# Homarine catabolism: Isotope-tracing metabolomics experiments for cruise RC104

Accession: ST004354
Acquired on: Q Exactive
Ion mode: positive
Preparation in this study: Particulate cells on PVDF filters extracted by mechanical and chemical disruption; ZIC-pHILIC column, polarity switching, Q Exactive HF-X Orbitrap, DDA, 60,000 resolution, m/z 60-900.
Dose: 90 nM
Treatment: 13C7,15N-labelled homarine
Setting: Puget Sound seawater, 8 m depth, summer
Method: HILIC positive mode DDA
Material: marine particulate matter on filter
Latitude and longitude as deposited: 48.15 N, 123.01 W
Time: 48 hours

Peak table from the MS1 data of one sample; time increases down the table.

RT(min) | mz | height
12.95 | 198.1277 | 9.1e3
12.97 | 439.1293 | 2.6e4
12.97 | 320.1091 | 1.5e4
12.97 | 177.0508 | 1.5e4
12.97 | 278.0470 | 1.2e4
12.97 | 117.1024 | 8.9e3
12.99 | 846.3078 | 3.8e4
12.99 | 277.0431 | 2.8e4
12.99 | 260.0528 | 1.5e4
12.99 | 255.1071 | 1.4e4
12.99 | 115.0949 | 9.8e3
13.02 | 417.1597 | 2.6e4
13.02 | 455.1066 | 1.1e4
13.02 | 183.0360 | 8.8e3
13.04 | 383.3991 | 2.0e4
13.04 | 190.0474 | 1.6e4
13.04 | 325.0428 | 1.5e4
13.04 | 97.0288 | 9.7e3
13.06 | 215.0884 | 1.8e4
13.06 | 235.0923 | 1.4e4
13.06 | 277.1028 | 1.4e4
13.06 | 123.0152 | 1.1e4
13.06 | 158.1539 | 9.8e3
13.09 | 95.0495 | 3.7e4
13.09 | 159.0170 | 2.4e4
13.09 | 236.0167 | 1.8e4
13.09 | 204.0502 | 1.2e4
13.09 | 187.0383 | 1.0e4
13.11 | 170.0116 | 5.8e4
13.11 | 102.0222 | 4.5e4
13.11 | 127.0727 | 3.4e4
13.11 | 140.0106 | 3.2e4
13.11 | 439.9939 | 1.3e4
13.11 | 355.3679 | 9.0e3
13.11 | 175.1228 | 8.6e3
13.13 | 277.1391 | 3.5e4
13.13 | 98.9950 | 3.0e4
13.13 | 195.0028 | 1.2e4
13.13 | 112.0872 | 1.1e4
13.13 | 274.0339 | 1.1e4
13.15 | 142.0479 | 1.6e4
13.15 | 123.0656 | 1.1e4
13.15 | 77.0392 | 9.0e3
13.15 | 186.1852 | 9.0e3
13.18 | 116.0021 | 8.5e4
13.18 | 214.1072 | 2.3e4
13.18 | 440.1159 | 1.7e4
13.18 | 159.0076 | 1.2e4
13.18 | 273.2533 | 9.9e3
13.18 | 168.0289 | 8.9e3
13.20 | 396.9697 | 3.2e4
13.20 | 401.0604 | 2.8e4
13.20 | 236.0738 | 1.0e4
13.23 | 141.0003 | 7.6e4
13.23 | 159.0170 | 2.2e4
13.23 | 334.0892 | 1.6e4
13.23 | 398.9672 | 1.5e4
13.23 | 124.0063 | 1.4e4
13.23 | 66.0345 | 1.1e4
13.23 | 146.0754 | 1.0e4
13.23 | 392.2870 | 9.5e3
13.25 | 262.1508 | 2.1e4
13.25 | 238.9878 | 2.1e4
13.25 | 247.9602 | 1.8e4
13.25 | 289.1615 | 1.5e4
13.25 | 498.9500 | 1.2e4
13.25 | 123.0551 | 9.5e3
13.25 | 262.1031 | 9.2e3
13.27 | 232.0926 | 4.0e4
13.27 | 347.1669 | 1.1e4
13.27 | 229.9497 | 1.1e4
13.30 | 272.1424 | 2.0e4
13.30 | 307.9560 | 1.4e4
13.30 | 313.1429 | 1.2e4
13.30 | 105.0742 | 1.2e4
13.30 | 254.9986 | 1.1e4
13.32 | 275.1710 | 3.2e4
13.32 | 159.0168 | 1.6e4
13.32 | 123.3941 | 1.4e4
13.32 | 348.0699 | 1.1e4
13.32 | 253.9521 | 8.9e3
13.34 | 106.0526 | 9.3e3
13.34 | 543.9411 | 9.3e3
13.37 | 335.0733 | 6.9e4
13.37 | 303.1772 | 5.3e4
13.37 | 95.0495 | 3.8e4
13.37 | 542.9397 | 1.5e4
13.37 | 204.1342 | 1.2e4
13.37 | 234.1446 | 1.2e4
13.37 | 368.9574 | 1.1e4
13.37 | 261.0367 | 1.1e4
13.37 | 390.9392 | 8.7e3
13.39 | 308.1158 | 2.7e4
13.39 | 157.9793 | 2.5e4
13.39 | 159.0170 | 1.9e4
13.44 | 101.9846 | 3.0e4
13.44 | 101.0826 | 1.2e4
13.44 | 183.0328 | 1.0e4
13.44 | 144.0654 | 8.8e3
13.44 | 164.6118 | 8.7e3
